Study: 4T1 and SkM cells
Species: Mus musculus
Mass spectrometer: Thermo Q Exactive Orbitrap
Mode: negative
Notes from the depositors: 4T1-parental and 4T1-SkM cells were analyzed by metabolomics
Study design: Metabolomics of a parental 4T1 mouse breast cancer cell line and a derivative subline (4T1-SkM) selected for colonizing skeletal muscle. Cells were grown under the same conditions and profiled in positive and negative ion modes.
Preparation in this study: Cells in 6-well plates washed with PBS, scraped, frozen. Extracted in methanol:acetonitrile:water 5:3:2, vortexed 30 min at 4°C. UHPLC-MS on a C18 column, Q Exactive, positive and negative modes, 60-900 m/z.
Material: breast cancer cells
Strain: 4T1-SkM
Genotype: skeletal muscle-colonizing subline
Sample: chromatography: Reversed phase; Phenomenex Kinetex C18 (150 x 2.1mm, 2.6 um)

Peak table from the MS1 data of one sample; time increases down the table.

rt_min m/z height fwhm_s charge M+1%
1.31 108.044 3.2e3 10 - -
1.32 221.093 2.3e4 2 - -
1.32 92.928 1.3e4 11 - -
1.32 116.024 3.2e3 3 - -
1.32 76.957 2.9e3 6 - -
1.33 218.949 6.9e3 37 - -
1.33 139.014 3.7e3 9 - -
1.33 129.018 3.2e3 6 - -
1.33 83.032 3.0e3 4 - -
1.33 164.894 8.4e3 35 - -
1.33 127.907 3.3e3 6 - -
1.33 116.042 3.3e3 15 - -
1.34 131.035 3.5e3 4 - -
1.35 235.108 3.7e4 3 - -
1.35 112.998 4.7e3 29 - -
1.35 196.072 3.5e3 4 - -
1.35 163.039 3.2e3 2 - -
1.36 73.039 1.3e4 47 - -
1.36 88.039 5.8e3 44 - -
1.36 97.003 5.7e3 43 - -
1.36 126.038 3.8e3 6 - -
1.36 109.003 3.7e3 6 - -
1.37 265.119 1.7e4 2 - -
1.37 278.115 1.3e4 2 - -
1.37 158.938 6.4e3 29 - -
1.37 214.939 5.9e3 27 - -
1.37 206.897 5.4e3 35 - -
1.37 135.019 5.3e3 42 - -
1.37 167.045 4.3e3 4 - -
1.37 149.054 3.2e3 8 - -
1.37 123.007 3.2e3 5 - -
1.38 229.155 1.1e4 3 - -
1.38 138.018 5.5e3 20 - -
1.38 115.002 3.9e3 20 - -
1.38 120.037 3.2e3 3 - -
1.38 144.029 3.1e3 10 - -
1.39 320.173 1.5e4 5 - -
1.39 121.030 8.0e3 8 - -
1.39 100.022 4.6e3 41 - -
1.39 153.066 3.8e3 9 - -
1.39 201.025 3.1e3 6 - -
1.39 91.029 6.4e4 9 - -
1.39 114.038 1.1e4 55 - -
1.39 94.003 4.8e3 42 - -
1.39 144.066 3.8e3 3 - -
1.39 133.941 3.7e3 22 - -
1.39 112.026 3.4e3 5 - -
1.40 159.065 5.2e4 3 - -
1.40 96.019 1.2e4 55 - -
1.40 159.040 7.5e3 53 - -
1.40 209.067 3.7e3 5 - -
1.40 244.907 2.9e3 5 - -
1.41 145.051 6.2e3 9 - -
1.41 138.979 4.1e3 11 - -
1.41 147.066 4.0e3 8 - -
1.41 154.974 3.3e3 7 - -
1.41 76.011 3.0e3 12 - -
1.42 179.947 5.9e3 37 - -
1.42 120.923 5.9e3 37 - -
1.42 318.512 4.1e3 3 - -
1.42 200.067 4.0e3 11 - -
1.42 171.040 3.7e3 35 - -
1.42 264.952 3.6e3 8 - -
1.42 156.000 3.6e3 8 - -
1.42 134.938 3.4e3 6 - -
1.43 241.083 1.8e4 2 - -
1.43 287.088 1.6e4 2 - -
1.43 311.107 6.9e3 3 - -
1.43 158.056 4.7e3 28 - -
1.43 269.212 3.9e3 11 - -
1.44 92.006 3.0e3 10 - -
1.45 137.023 2.6e4 3 - -
1.45 108.027 3.5e3 9 - -
1.45 153.055 3.0e3 7 - -
1.45 107.014 2.8e3 7 - -
1.46 131.000 3.5e3 3 - -
1.46 158.006 3.2e3 7 - -
1.46 93.000 3.1e3 7 - -
1.46 95.979 9.6e3 21 - -
1.46 73.015 7.4e3 46 - -
1.46 206.967 3.1e3 7 - -
1.47 167.045 3.8e3 17 - -
1.47 197.067 3.6e3 5 - -
1.47 97.028 3.3e3 7 - -
1.48 153.913 4.5e3 25 - -
1.48 221.963 3.8e3 8 - -
1.48 133.024 3.2e3 7 - -
1.49 176.983 6.1e3 31 - -
1.49 246.937 4.3e3 19 - -
1.49 129.018 4.2e3 12 - -
1.49 168.102 3.5e3 9 - -
1.49 125.023 2.9e3 11 - -
1.50 243.909 3.4e4 46 - -
1.50 118.926 2.1e4 44 - -
1.50 194.905 2.1e4 28 - -
1.50 219.851 9.4e3 50 - -
1.50 196.905 6.7e3 36 - -
1.50 98.954 3.8e3 7 - -
1.50 161.913 3.7e3 10 - -
1.50 118.941 2.9e3 6 - -
1.51 151.050 7.9e3 17 - -
1.51 145.051 6.2e3 8 - -
1.51 124.014 5.6e3 38 - -
1.51 111.038 3.6e3 8 - -
1.51 197.118 3.3e3 9 - -
1.51 121.941 1.1e4 38 - -
1.51 135.956 8.4e3 32 - -
1.51 83.032 4.5e3 7 - -
1.51 76.011 3.7e3 12 - -
1.51 271.940 3.7e3 17 - -
1.51 214.905 3.4e3 3 - -
1.51 232.869 3.3e3 14 - -
1.51 85.998 2.7e3 3 - -
1.52 266.089 1.1e4 4 - -
1.52 141.985 5.6e3 37 - -
1.52 96.976 5.2e3 14 - -
1.52 105.959 3.7e3 6 - -
1.52 123.038 3.5e3 6 - -
1.52 168.077 3.4e3 8 - -
1.53 312.095 8.5e4 4 1 10
1.53 134.046 7.5e4 5 - -
1.53 326.111 2.5e4 4 - -
1.53 158.045 3.5e3 4 - -
1.53 229.929 3.2e3 11 - -
1.53 164.932 3.2e3 10 - -
1.54 171.011 3.6e4 2 - -
1.54 169.908 3.1e3 3 - -
1.55 166.993 7.5e3 38 - -
1.55 184.097 3.4e3 4 - -
1.55 168.910 3.2e3 7 - -
1.56 145.024 4.1e3 19 - -
1.57 128.979 8.9e3 37 - -
1.57 215.914 8.1e3 38 - -
1.57 144.044 4.7e3 24 - -
1.57 232.921 4.3e3 8 - -
1.57 183.138 3.7e3 4 - -
1.57 144.074 3.0e3 5 - -
1.57 91.029 6.2e4 4 - -
1.57 229.155 4.3e4 4 1 9
1.57 129.029 3.3e4 58 - -
1.57 162.967 2.7e4 37 - -
1.57 98.035 2.1e4 50 - -
1.57 172.957 1.9e4 35 - -
1.57 99.005 1.7e4 36 - -
1.57 257.925 1.5e4 39 - -
1.57 134.972 1.1e4 23 - -
1.57 156.920 1.0e4 32 - -
1.57 153.029 6.4e3 51 - -
1.57 242.911 6.3e3 34 - -
1.57 197.903 6.1e3 24 - -
1.57 256.927 5.6e3 32 - -
1.57 200.067 5.0e3 10 - -
1.57 192.964 3.9e3 15 - -
1.57 199.097 3.4e3 4 - -
1.57 152.915 3.0e3 5 - -
1.57 113.925 2.9e3 5 - -
1.57 174.991 2.8e3 3 - -
1.58 100.984 2.0e4 32 - -
1.58 99.027 1.1e4 53 - -
1.58 150.030 8.9e3 54 - -
1.58 193.962 5.3e3 33 - -
1.58 208.105 2.9e3 6 - -
1.58 185.092 2.8e3 3 - -
1.59 170.056 1.2e4 49 - -
1.59 145.051 5.2e3 3 - -
1.59 98.965 4.1e3 21 - -
1.59 248.960 3.4e3 9 - -
1.60 182.056 8.5e3 52 - -
1.60 93.027 7.0e3 45 - -
1.60 269.212 5.0e3 7 - -
1.60 195.905 4.2e3 17 - -
1.60 115.000 3.9e3 22 - -
1.60 92.973 3.6e3 19 - -
1.60 185.056 3.3e3 5 - -
1.60 164.933 2.9e3 4 - -
1.60 173.046 2.8e3 3 - -
1.61 116.034 5.5e4 50 - -
1.61 90.018 5.0e4 52 - -
1.61 87.019 3.6e4 55 - -
1.61 114.030 8.5e3 49 - -
1.61 130.050 6.7e3 51 - -
1.61 112.003 6.1e3 42 - -
1.61 221.963 4.8e3 5 - -
1.61 199.919 4.6e3 36 - -
1.61 138.018 4.3e3 4 - -
1.61 150.933 4.1e3 7 - -
1.61 190.954 3.9e3 23 - -
1.61 178.902 3.5e3 6 - -
1.61 131.001 3.5e3 5 - -
1.61 127.907 2.5e3 5 - -
1.62 128.045 1.3e4 47 - -
1.62 105.029 8.1e3 45 - -
1.62 66.008 6.0e3 43 - -
1.62 76.969 4.7e3 19 - -
1.62 149.054 3.1e3 5 - -
1.62 235.170 3.0e3 5 - -
1.63 143.914 3.4e3 9 - -
1.63 120.037 3.2e3 7 - -
1.63 377.005 2.7e3 2 - -
1.63 155.082 2.7e3 5 - -
